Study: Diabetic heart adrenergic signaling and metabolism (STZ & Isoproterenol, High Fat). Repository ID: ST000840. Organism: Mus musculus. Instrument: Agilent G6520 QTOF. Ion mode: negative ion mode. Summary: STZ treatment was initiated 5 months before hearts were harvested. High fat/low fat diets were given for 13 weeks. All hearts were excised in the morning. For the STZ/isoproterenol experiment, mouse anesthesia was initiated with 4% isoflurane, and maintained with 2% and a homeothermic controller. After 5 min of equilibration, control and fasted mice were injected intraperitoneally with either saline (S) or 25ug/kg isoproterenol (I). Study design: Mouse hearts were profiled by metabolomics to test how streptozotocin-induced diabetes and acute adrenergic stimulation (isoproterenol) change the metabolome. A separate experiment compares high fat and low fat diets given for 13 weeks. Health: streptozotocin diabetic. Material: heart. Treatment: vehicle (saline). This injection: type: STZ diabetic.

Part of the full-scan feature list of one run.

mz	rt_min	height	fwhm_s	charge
590.527	1.58	5.4e3	16	1
626.503	1.61	1.2e4	31	1
575.304	1.81	6.2e3	20	1
600.489	1.86	7.1e3	15	1
556.300	1.89	1.3e4	17	1
604.286	1.89	1.1e4	21	-
626.321	1.91	2.3e4	19	1
628.305	1.91	1.8e4	18	1
554.313	1.91	1.6e4	19	1
578.315	1.91	1.2e4	19	1
530.280	1.91	9.9e3	22	1
295.214	1.91	9.4e3	19	-
433.221	1.91	5.2e3	17	1
995.975	1.93	2.9e4	18	1
437.233	1.93	1.3e4	23	1
409.218	1.93	7.2e3	16	1
552.291	1.93	6.6e3	21	1
727.966	1.93	5.8e3	17	-
582.343	1.93	5.2e3	18	1
602.284	1.94	1.9e4	21	1
481.218	1.94	8.0e3	17	1
277.202	1.94	5.1e3	18	1
598.291	1.94	4.8e3	17	1
327.217	1.98	2.8e4	14	1
389.237	1.98	1.3e4	17	1
309.209	1.99	3.8e4	15	1
463.285	1.99	7.1e3	19	-
401.255	1.99	6.6e3	13	-
277.108	1.99	6.3e3	18	1
417.295	1.99	4.7e3	8	-
413.272	2.01	3.7e4	19	1
590.528	2.01	2.6e4	16	1
59.010	2.01	2.3e4	19	-
618.558	2.01	8.5e3	16	1
331.248	2.01	8.4e3	14	1
305.233	2.01	8.2e3	15	1
279.219	2.03	1.9e5	16	1
461.272	2.03	2.0e4	19	1
227.189	2.03	7.8e3	13	1
417.247	2.03	6.8e3	8	-
303.218	2.04	1.9e4	13	1
336.311	2.04	1.6e4	13	1
445.169	2.04	7.0e3	20	1
311.222	2.04	5.9e3	15	1
329.234	2.06	2.0e4	14	1
121.033	2.06	1.9e4	15	1
285.208	2.06	1.7e4	12	1
281.234	2.08	1.3e5	15	1
283.249	2.08	2.7e4	16	1
253.204	2.08	1.4e4	11	1
255.220	2.11	8.7e4	13	1
405.138	2.11	9.7e3	15	-
223.016	2.13	1.7e4	9	1
650.547	2.13	1.4e4	12	-
239.047	2.13	1.3e4	10	1
165.031	2.13	1.2e4	8	1
701.511	2.13	1.1e4	6	-
313.071	2.13	1.1e4	9	-
297.033	2.13	8.1e3	9	1
641.547	2.13	7.5e3	10	1
401.303	2.13	5.1e3	12	-
222.086	2.14	5.1e3	23	-
790.510	2.16	2.9e5	9	1
389.229	2.16	1.6e4	9	1
258.061	2.16	1.6e4	11	1
872.561	2.16	1.6e4	8	1
391.239	2.16	1.4e4	10	1
822.552	2.16	9.6e3	13	1
794.554	2.16	8.8e3	8	1
846.559	2.16	6.5e3	9	-
748.500	2.16	5.4e3	10	1
600.489	2.16	5.1e3	5	-
626.504	2.18	1.0e5	7	-
677.481	2.18	3.6e4	5	-
703.480	2.18	2.6e4	13	1
680.504	2.18	1.4e4	15	-
393.253	2.18	6.6e3	8	-
679.489	2.19	3.3e4	15	-
670.562	2.19	1.3e4	16	1
753.504	2.19	4.7e3	4	1
630.465	2.21	2.0e4	12	1
627.457	2.23	8.8e4	6	-
729.494	2.24	7.3e3	12	1
1091.203	2.24	7.3e3	12	1
1089.203	2.24	5.2e3	12	1
653.466	2.26	2.2e5	10	1
685.562	2.26	1.3e4	15	1
731.503	2.26	5.2e3	13	1
655.474	2.28	1.3e5	11	-
709.915	2.29	5.5e3	16	-
682.561	2.32	3.6e4	15	-
657.506	2.32	3.1e4	13	-
684.568	2.32	2.9e4	15	-
683.543	2.32	2.1e4	14	-
134.886	2.32	7.3e3	12	-
955.939	2.34	4.6e5	15	1
614.504	2.34	3.0e4	10	1
441.113	2.34	2.4e4	11	1
982.956	2.34	2.1e4	16	1
658.534	2.34	2.0e4	13	1
